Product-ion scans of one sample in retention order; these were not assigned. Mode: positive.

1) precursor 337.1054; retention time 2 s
269.9222 / 132
276.9085 / 319
290.9005 / 167
294.9195 / 1000
295.9195 / 111
296.9154 / 104
299.9034 / 111
308.9105 / 239
312.9291 / 768
313.9242 / 101
314.9245 / 142
317.9309 / 68
331.2130 / 75
337.1073 / 257

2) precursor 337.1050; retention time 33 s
276.9094 / 284
290.8991 / 240
294.9191 / 1000
295.9176 / 159
296.9157 / 109
297.9014 / 71
299.9017 / 78
306.9080 / 116
308.9081 / 292
312.9278 / 643
313.2010 / 70
313.9278 / 101
314.9248 / 123
337.1066 / 273

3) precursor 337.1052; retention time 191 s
272.8858 / 85
276.9106 / 191
286.9341 / 66
290.8979 / 216
294.9195 / 1000
295.9216 / 147
296.9168 / 99
297.9083 / 65
299.9046 / 122
308.9074 / 220
312.9302 / 574
313.9280 / 78
331.2153 / 107
337.1075 / 217

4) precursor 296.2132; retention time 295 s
147.0924 / 157
158.9291 / 159
175.1263 / 79
176.9393 / 93
194.9472 / 96
204.9333 / 63
214.9213 / 81
232.9279 / 164
248.9414 / 60
250.9407 / 205
252.1511 / 307
260.9182 / 71
269.9246 / 138
296.2131 / 1000

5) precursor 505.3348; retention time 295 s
299.8991 / 29
320.8791 / 41
329.8893 / 42
330.3868 / 39
338.8916 / 35
368.8827 / 29
444.8204 / 46
502.4570 / 114
503.4583 / 54
505.3364 / 1000

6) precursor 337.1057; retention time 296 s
116.0696 / 73
142.0864 / 71
153.1280 / 58
166.1340 / 124
226.1564 / 1000
227.1569 / 141
276.9070 / 138
290.9038 / 57
294.9189 / 265
296.9145 / 68
308.9049 / 126
312.9292 / 275
314.9258 / 76
337.1087 / 75

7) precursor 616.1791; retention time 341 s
393.9738 / 36
475.9937 / 26
477.9854 / 23
540.0045 / 40
555.1773 / 26
557.0983 / 29
557.1669 / 203
558.0179 / 22
558.1724 / 104
559.1688 / 16
614.1870 / 63
616.1790 / 1000

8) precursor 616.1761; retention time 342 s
119.0872 / 11
393.9698 / 11
437.1916 / 13
455.9919 / 10
477.9881 / 16
498.1542 / 16
540.0055 / 26
555.1646 / 23
557.1649 / 250
558.0169 / 17
558.1641 / 102
559.1714 / 19
614.1862 / 53
616.1777 / 1000

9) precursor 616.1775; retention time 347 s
455.9872 / 8
475.9998 / 8
477.9942 / 7
498.1480 / 11
540.0082 / 21
555.1707 / 19
556.1705 / 9
557.0462 / 6
557.1640 / 285
558.0165 / 17
558.1666 / 93
559.1653 / 15
614.1839 / 67
616.1776 / 1000

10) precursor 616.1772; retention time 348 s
475.9966 / 10
477.9940 / 14
498.1452 / 10
499.1431 / 9
540.0059 / 24
543.1530 / 7
555.1672 / 38
556.1709 / 9
557.1639 / 320
558.0284 / 12
558.1699 / 114
559.1702 / 30
614.1801 / 75
616.1776 / 1000

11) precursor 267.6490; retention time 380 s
86.0970 / 265
104.1089 / 316
125.0001 / 481
131.0029 / 119
136.9317 / 303
154.9433 / 307
166.0636 / 119
172.9536 / 309
180.9587 / 236
184.0749 / 1000
190.9643 / 307
198.9689 / 279
216.9793 / 235
240.1018 / 191

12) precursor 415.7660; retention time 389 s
86.0962 / 240
104.1085 / 561
149.0126 / 214
158.0393 / 196
180.9588 / 220
184.0733 / 1000
216.9789 / 210
268.1495 / 206
277.1562 / 227
331.2181 / 398
335.1907 / 795
336.1903 / 223
337.2024 / 307
353.1992 / 678

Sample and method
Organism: Mus musculus
Mass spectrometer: impact
Preparation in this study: Tissue extracts analysed by C18 reversed-phase UHPLC on a Bruker maXis Impact, positive polarity LC-MS/MS.
Sample: material: uterus; method: C18 RP-UHPLC positive maXis Impact; treatment: GBS colonization
Accession: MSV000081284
